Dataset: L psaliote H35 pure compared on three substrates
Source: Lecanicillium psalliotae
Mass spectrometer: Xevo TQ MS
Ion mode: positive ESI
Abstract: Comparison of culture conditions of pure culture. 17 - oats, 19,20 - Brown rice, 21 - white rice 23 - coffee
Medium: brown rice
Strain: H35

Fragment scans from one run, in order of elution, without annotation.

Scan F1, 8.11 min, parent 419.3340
strong (>30%): 153.0544
medium (5-30%): 141.0520 125.0591
weak (<5%): 405.3581 405.3330 377.3031 293.2014 231.2099 227.1865 217.1967 215.1751 195.1027 179.1135 165.0898 163.1468 154.0576 149.1330 142.0606 126.0612 119.0824 107.0863 88.0191

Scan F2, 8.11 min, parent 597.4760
strong (>30%): 595.4326 543.4737 497.3723 317.2167 317.2005
medium (5-30%): 581.5361 525.4581 445.3946 444.3813 427.3329 375.2657 339.2899 319.2318 319.2186 262.2617 261.1097 195.1378 195.0666 163.1474 157.1040 110.1055 95.0827

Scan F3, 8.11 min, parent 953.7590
strong (>30%): 953.7619 899.8004 821.8350 820.8749 683.3641 674.3817 673.3684 627.4818 627.4404 623.4339 615.3360 613.4867 610.4427 609.4718 573.3513 527.3773 454.2736 339.2746 317.1067 279.2007 207.0322 81.0323

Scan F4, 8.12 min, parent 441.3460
strong (>30%): 427.3471 423.3436 336.2713 306.2545 231.1754 177.0886 135.1194 125.0955 109.0999 81.0761
medium (5-30%): 423.3638 395.3297 339.2952 312.2427 288.2374 191.1814 189.1649 187.1493 161.1368 123.1236 82.0775 68.0605

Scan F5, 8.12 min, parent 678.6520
strong (>30%): 660.5892 623.3925 567.3309
medium (5-30%): 662.5999 661.5888 642.5828 624.3961 623.3612 568.3121 563.4001 511.2567 492.4769 461.3140 455.2109 381.3526 361.1609 354.3451 311.2849 280.2676 250.2522 173.0861 96.0877

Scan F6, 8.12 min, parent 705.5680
strong (>30%): 703.5065 690.6146 689.4186 671.3657 647.4933 607.3697 400.3668 335.2642 327.2220 292.2878 262.2557 250.2526 223.1199 143.0840 133.0933
medium (5-30%): 689.6794 516.5107 336.9513 333.1552 299.2942 298.2720 251.1754

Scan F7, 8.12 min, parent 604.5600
strong (>30%): 306.2797
medium (5-30%): 564.3593 563.3625 324.2893 307.2802
weak (<5%): 588.6349 587.3210 564.3879 337.2750 327.2842 325.3060 325.2891 324.2680 321.2489 309.2930 281.0652 263.2365 247.1969 175.1163 147.1205 87.0500 62.0594

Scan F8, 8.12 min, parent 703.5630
strong (>30%): 703.5607 645.2335 379.7245 325.0697 163.1487 121.0940
medium (5-30%): 657.3574 605.3643 534.3807 468.3809 391.1808

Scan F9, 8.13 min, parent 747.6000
strong (>30%): 733.4318 507.4017 467.5274 464.3157 451.4419 429.2323 393.1721 381.2951 313.2590 309.1628 293.2015 106.9714
medium (5-30%): 730.5458 711.4445 704.4276 595.4688 564.4958 561.2219 425.3519 395.2885 329.1221 227.1043

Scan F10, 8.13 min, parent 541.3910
strong (>30%): 486.3230 485.3142
medium (5-30%): 487.3284 487.3083 430.2532 429.2536
weak (<5%): 524.4635 505.4381 441.8087 441.2123 431.2577 342.1163 340.3221 327.1855 263.2008 259.2338 177.1168 117.0931 107.0839 102.1311 102.1245 89.0620

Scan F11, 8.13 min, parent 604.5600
strong (>30%): 306.2799
medium (5-30%): 564.3682 563.3571 325.2868 324.2888 307.2781
weak (<5%): 521.2589 425.3337 383.1064 381.3292 313.2687 308.2881 277.2209 237.1623 212.1621 151.1091 147.1193 91.0549

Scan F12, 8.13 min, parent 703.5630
strong (>30%): 545.5523

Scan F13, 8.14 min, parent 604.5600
strong (>30%): 306.2805
medium (5-30%): 563.3619 324.2905 307.2832
weak (<5%): 586.5034 565.3749 564.3690 387.2085 351.2439 313.2698 307.2642 290.2601 277.2063 141.1263 121.1027

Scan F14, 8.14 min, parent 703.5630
strong (>30%): 587.2729 117.0741

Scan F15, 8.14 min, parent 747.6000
strong (>30%): 745.0917 689.5944 591.2424 589.4755 587.4422 575.3163 543.4685 471.3419 362.2880 341.2881 341.1517 212.1640 140.0744 131.0836
medium (5-30%): 659.5377 581.2520 446.2483 438.6638 181.1582 159.1214 152.1068 109.0205

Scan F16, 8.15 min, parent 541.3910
strong (>30%): 541.3847 486.3239 485.3171 429.2603
medium (5-30%): 487.3219 430.2640 319.7028 102.1287
weak (<5%): 525.5085 522.4474 431.2577 333.0791 321.0826 304.1592 289.2617 285.0397 283.1743 249.1155 177.1123 135.0800 119.0868 93.0703

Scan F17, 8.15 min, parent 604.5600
strong (>30%): 306.2787
medium (5-30%): 563.3600 324.2917 307.2803
weak (<5%): 589.4781 565.3968 565.3617 564.3729 563.3825 342.3073 326.2928 325.2983 325.2723 308.2871

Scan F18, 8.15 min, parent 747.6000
strong (>30%): 747.5913 321.2242
medium (5-30%): 713.5838 707.3422 705.4045 630.4777 549.0844 532.3983 487.3652 482.4091 472.1660 456.2077 445.0846 412.4238 399.3261 382.2234 380.1111 236.0983 187.1473 169.1015 163.0330 111.0730

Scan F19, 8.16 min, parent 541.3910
strong (>30%): 486.3237 485.3182 429.2614
medium (5-30%): 487.3474 487.3087 335.2829 317.3007 102.1266
weak (<5%): 537.4823 525.4572 501.3599 486.2832 444.3015 431.2856 430.2493 421.3745 375.2017 373.1833 282.2870 265.2499 208.1671 161.1334

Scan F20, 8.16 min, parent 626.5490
strong (>30%): 321.2412
medium (5-30%): 373.2266 322.2452 317.2031

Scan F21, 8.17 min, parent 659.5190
strong (>30%): 407.2734 351.2543

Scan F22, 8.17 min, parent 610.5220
strong (>30%): 311.2949
medium (5-30%): 319.2235 312.2977 284.2625 283.2629
weak (<5%): 313.3028 313.2640 311.3516 285.2732 277.2180 133.0887 95.0869 81.0718 79.0566

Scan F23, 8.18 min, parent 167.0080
strong (>30%): 149.0626 139.0721 121.0644 93.0710
medium (5-30%): 154.0782 140.0745 139.0840 124.0510 111.0792 94.0747 93.0765 77.0396 53.0004

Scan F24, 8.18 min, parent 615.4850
strong (>30%): 335.2202 277.2161
medium (5-30%): 278.2249 278.2098 261.2210 231.2122 179.1443 161.1306 149.1316 145.1023

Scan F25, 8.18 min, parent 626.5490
strong (>30%): 321.2382
medium (5-30%): 334.9305 317.2104 313.2653

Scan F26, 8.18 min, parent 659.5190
strong (>30%): 657.4979 594.4263 519.4187 467.3674 407.2853 380.7615 352.4316 351.2458 213.1566 109.1047
medium (5-30%): 280.2617 145.0299

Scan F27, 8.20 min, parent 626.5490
strong (>30%): 321.2372
medium (5-30%): 336.2135 322.2451

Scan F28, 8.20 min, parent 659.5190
strong (>30%): 659.5172 407.2754 351.2668 351.2539 351.2302
medium (5-30%): 624.4543 621.3938 617.6531 593.5060 591.4974 487.3690 406.2670 405.2225 335.2541 331.2090 319.2103 315.2427 313.2775 273.1846 252.1324 247.2140 149.1363

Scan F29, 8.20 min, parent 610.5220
strong (>30%): 311.2957
medium (5-30%): 312.2994 312.2856 283.2567
weak (<5%): 593.4828 581.4740 441.3336 352.2636 333.1932 319.2352 319.2201 317.2156 317.1996 313.3057 311.3312 277.2125 259.2067 225.0632 207.2223 149.1413 145.0992 105.0732

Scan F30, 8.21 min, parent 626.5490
strong (>30%): 321.2398
medium (5-30%): 496.2733 473.3176 373.2332 322.2432 313.2721 311.3028

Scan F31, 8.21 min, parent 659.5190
strong (>30%): 654.2423 643.5706 607.7148 607.6236 459.2855 407.2744 351.2532 348.1801 293.1974 273.1899
medium (5-30%): 657.5035 641.3968 621.4033 494.3912 445.3719 420.2737 365.2433 350.2345 273.0620 225.1711 177.1046 121.1100

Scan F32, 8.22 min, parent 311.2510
strong (>30%): 271.2760 270.2779 257.2438 121.0955 85.1030 81.0700
medium (5-30%): 259.1705 187.1472 67.0516 57.0708

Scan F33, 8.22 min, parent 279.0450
strong (>30%): 201.0451 196.9609
medium (5-30%): 247.2432 149.1339 95.0925
weak (<5%): 223.1484 123.1148 121.1021

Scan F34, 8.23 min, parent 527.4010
strong (>30%): 485.3675 415.2372 404.1732 311.1161 264.2744 102.1331
medium (5-30%): 501.4029 490.3609 432.0369 325.1569 311.2937 310.2693 305.1139 269.1510 261.2215 201.1632 149.1311 135.1129 89.0609 83.0881

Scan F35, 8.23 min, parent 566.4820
strong (>30%): 311.2940 283.2620
medium (5-30%): 528.3944 525.3427 513.3574 312.3047 312.2892 310.3252 310.3084 284.2664 281.2949
weak (<5%): 526.3495 525.3956 525.3736 457.2874 309.3258 306.7286 298.3431 285.2724 284.2858 282.2736 227.1724

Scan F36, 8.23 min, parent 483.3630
strong (>30%): 483.3680
medium (5-30%): 445.3047
weak (<5%): 446.4123 446.3110 441.3362 429.2608 428.2383 427.2183 393.2668 353.2470 343.2410 338.3388 317.8967 311.2990 297.2791 290.1639 282.1075 251.1721 227.1222 206.1599 134.0850 88.9839

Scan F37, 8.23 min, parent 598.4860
strong (>30%): 401.2463 321.2365 318.2280 317.2157 317.2013
medium (5-30%): 581.4547 558.4786 543.4678 525.4549 501.4272 381.2313 371.2235 340.2932 339.2932 322.2487 319.2266 319.2084 318.2527 301.7442 269.1845 121.0942 105.0717

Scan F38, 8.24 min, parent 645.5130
strong (>30%): 614.3801 525.4530 451.3560 390.2246 339.3829 339.2871 321.2411 317.2091 315.1952 249.1883 177.0501 146.0348 145.0297 117.0381 81.0754
medium (5-30%): 617.5261 613.4830 482.3004 353.2715 336.2249 334.2795 177.0634

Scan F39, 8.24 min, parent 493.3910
strong (>30%): 493.3880 455.3368 455.3149 446.3083 109.1080
medium (5-30%): 476.5839 475.3199 456.3097 455.2914 454.3270 453.3316 451.3027 389.3569 283.1758 265.2602 225.1609 189.0137 128.1129 119.0870 109.0982 89.0600 81.0764

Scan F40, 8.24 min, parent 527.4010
strong (>30%): 474.2865 415.2416 347.0688 285.0911 264.2708 241.0565
medium (5-30%): 490.4450 488.3593 484.1782 483.3582 473.2747 421.4362 375.2070 310.1024 271.1333 265.2764 253.1440 155.0748 133.1061 133.0809 97.0671 79.0553

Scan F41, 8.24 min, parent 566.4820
strong (>30%): 566.4750 525.3529 327.3391 327.1894 310.3122 283.2674 282.2776
medium (5-30%): 524.3518 513.3445 507.3192 441.8289 311.2866 310.1317 299.3045 291.1961 284.2675 283.2913 282.2945 255.2119 236.2294 209.1480 105.0726

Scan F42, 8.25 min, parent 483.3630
strong (>30%): 445.3065
medium (5-30%): 446.3097 445.3511 444.3870 430.2610 429.2553 428.2421 427.2359 373.1885 296.1079 283.1748 195.0198 194.1096 177.1179 173.1373 133.0920
weak (<5%): 467.3288 466.2236 260.1324 173.0958 159.1158 125.1014

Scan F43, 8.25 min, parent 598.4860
strong (>30%): 319.2224 318.2087 317.2067
medium (5-30%): 564.5273 560.3455 498.3581 338.2834 321.2351 320.2273 317.2500 263.2432 257.2256 247.2469 201.1727 171.1164 162.1384 137.1316 93.0715
weak (<5%): 583.4830 260.2056 249.0984 185.1272

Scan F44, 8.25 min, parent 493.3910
strong (>30%): 493.3903
medium (5-30%): 455.3129 437.3484 313.0045 310.2844 265.2596 155.1038 155.0795 135.1195 67.0555
weak (<5%): 475.3759 461.3526 449.2241 447.3785 441.2940 432.1185 421.3550 412.1111 394.2390 300.1410 152.0819 84.0888

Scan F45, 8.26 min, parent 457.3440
strong (>30%): 457.3506
medium (5-30%): 285.0994
weak (<5%): 428.3520 428.2472 425.3413 421.2931 415.3448 404.2568 404.2364 403.2264 347.1740 335.2391 307.2346 291.1188 255.2147 215.1415 214.1601 206.2002 173.0784 151.0727 149.0935 133.0893

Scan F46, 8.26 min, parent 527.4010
strong (>30%): 497.3909 497.3674 486.3287 471.2967 429.2463 415.2409 398.2241 389.1734 284.2972 265.2660 264.2672 220.1453 99.0821
medium (5-30%): 509.3549 487.3763 485.3466 484.1742 430.2536 377.2103 295.8878 231.1823 185.1210

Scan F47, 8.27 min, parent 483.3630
strong (>30%): 445.3120 429.2553
medium (5-30%): 476.7001 471.3657 446.3128 443.2562 441.3419 430.2591 426.3284 382.2822 373.4253 371.1750 329.3201 260.2428 241.2224 205.1609 157.1397
weak (<5%): 446.2906 373.3618 317.1332 133.0922 107.0910

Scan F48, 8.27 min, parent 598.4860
strong (>30%): 319.2247 317.2091
medium (5-30%): 587.0775 543.4792 526.3974 497.3571 485.4292 431.3880 333.2620 321.2550 321.2370 320.2265 318.2153 299.1934 207.1721 185.1306 180.1543 163.1480 131.0834
weak (<5%): 544.4845 411.2851 335.2546

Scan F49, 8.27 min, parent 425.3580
strong (>30%): 271.2376 267.2079 241.1922 240.1981 227.1793 215.1775 201.1214 188.1490 185.1324 175.1417 161.1282 107.0849
medium (5-30%): 407.3693 407.3554 245.1877 219.2039 218.2009 217.1947 167.0685 150.1394 120.0933 109.1029

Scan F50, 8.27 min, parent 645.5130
strong (>30%): 177.0530 145.0309
medium (5-30%): 617.5104 615.5034 599.4628 559.3947 493.3937 491.3860 433.8223 413.2126 367.2747 353.2720 339.2945 337.2722 311.2076 307.2937 279.2358 194.1634 179.1450 178.0620 135.1229 117.0375

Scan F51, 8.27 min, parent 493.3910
strong (>30%): 493.3898
medium (5-30%): 469.2534 417.3516 382.3223 283.1782 246.1488 123.0809 109.1043
weak (<5%): 455.3229 454.2979 439.2171 423.3058 247.2325 241.1916 166.1627 163.1450 155.1071 151.0939 121.0961 95.0869 89.0572 74.0307

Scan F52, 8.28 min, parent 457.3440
strong (>30%): 457.3497
medium (5-30%): 403.2409
weak (<5%): 443.3550 442.3792 441.3394 441.3194 413.3355 383.2196 382.2798 374.1908 347.1696 329.0886 303.2302 257.1496 236.1554 232.1472 185.1320 172.1247 171.1190 163.1111 89.0593 81.0360

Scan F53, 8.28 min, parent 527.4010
strong (>30%): 486.3232 485.2990 429.2534 416.3857 277.2238 265.2700 264.2662
medium (5-30%): 496.3016 485.3467 485.3144 484.2116 484.1750 475.3158 437.3904 430.2632 414.1183 361.0814 357.1007 316.2804 291.1577 233.1915 136.0479

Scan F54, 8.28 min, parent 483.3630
strong (>30%): 483.3589 429.2605 429.2441
medium (5-30%): 448.3754 439.2575 430.2629 373.1994 355.2152 234.0927 133.0850 89.0587
weak (<5%): 479.0016 445.3065 443.3082 441.4153 441.3761 431.2452 340.2924 246.1646 205.1600 125.0578 121.1038

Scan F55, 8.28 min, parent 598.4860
strong (>30%): 317.2092
medium (5-30%): 498.3619 497.3618 383.3660 339.2961 319.2216 318.2204 318.2051 316.2398 259.1938 161.1301 117.0737
weak (<5%): 419.2006 321.2865 320.2226 317.2481 303.2301 265.1236 173.1316 159.1092 149.1330 135.1164

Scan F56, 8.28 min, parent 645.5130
strong (>30%): 177.0555 145.0298
medium (5-30%): 617.5316 617.5057 543.4838 507.3513 353.3002 353.2646 339.2906 261.2193 213.1706 178.0593 177.0670 168.0754 165.1253 159.1168 146.0300
weak (<5%): 599.4933 391.2617 336.2164 171.1174 117.0322

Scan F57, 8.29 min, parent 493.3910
strong (>30%): 476.3404 475.3457 463.3567 456.3761 438.3565 401.3010 337.1650 310.2133 265.1609 247.0823 217.0933 187.0055 175.0945 161.1357 155.1030 153.1279 153.0927 133.0914 110.1001 109.0996 89.0627 67.0538

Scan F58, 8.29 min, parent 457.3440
strong (>30%): 457.3490
medium (5-30%): 403.2325 123.0842
weak (<5%): 416.3544 404.2517 349.2136 347.1602 343.3038 320.2289 282.2396 279.2424 269.2316 264.2306 242.0411 232.2200 217.1530 200.1500 197.0460 145.0993 96.0923 83.0859 81.0194

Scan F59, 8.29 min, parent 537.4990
strong (>30%): 537.4949 485.3130 147.1118 95.0805
medium (5-30%): 520.3018 375.3182 263.2313 252.9395 245.2246 195.1235 189.1653 175.1476 165.1246 161.1384 155.1139 133.0855 123.1149 121.0678 119.0899 109.0982 82.0792 81.0708

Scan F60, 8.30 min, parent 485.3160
strong (>30%): 429.2585
medium (5-30%): 485.3166 430.2668 430.2528 373.1933
weak (<5%): 483.4128 481.7670 481.4917 445.3326 444.1833 431.2777 374.2083 303.2279 287.7174 250.2614 250.2495 167.0750 165.0882 143.0780 111.0427 107.0837 89.0636

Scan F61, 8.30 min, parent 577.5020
strong (>30%): 558.4538 537.3467 502.4372 463.3677 426.3354 363.7839 322.2755 300.2697 288.2820 282.2833 279.2295 265.1490 261.2327 215.1865 210.1650 209.1478 161.0957 150.1451 148.0930 119.0915 92.0564 62.0613

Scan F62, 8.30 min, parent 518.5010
strong (>30%): 283.2679 263.2492 262.2560
medium (5-30%): 518.4948 500.4765 479.3503 478.3612 415.1228 280.2569 263.2646 218.0434 147.1198 123.1158 69.0679
weak (<5%): 464.3747 361.2790 281.2765 193.1886 177.1261 163.1142 135.1141 82.0713

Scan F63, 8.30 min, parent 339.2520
strong (>30%): 301.0787
medium (5-30%): 321.2732 298.3217 298.2980 236.0520 199.1365 197.8744 195.1821 183.1186 164.1504 157.1583 151.1529 150.1334 136.1225 135.1203 135.1115 125.0969 116.0582 107.0905 95.0963 79.0531 67.0520
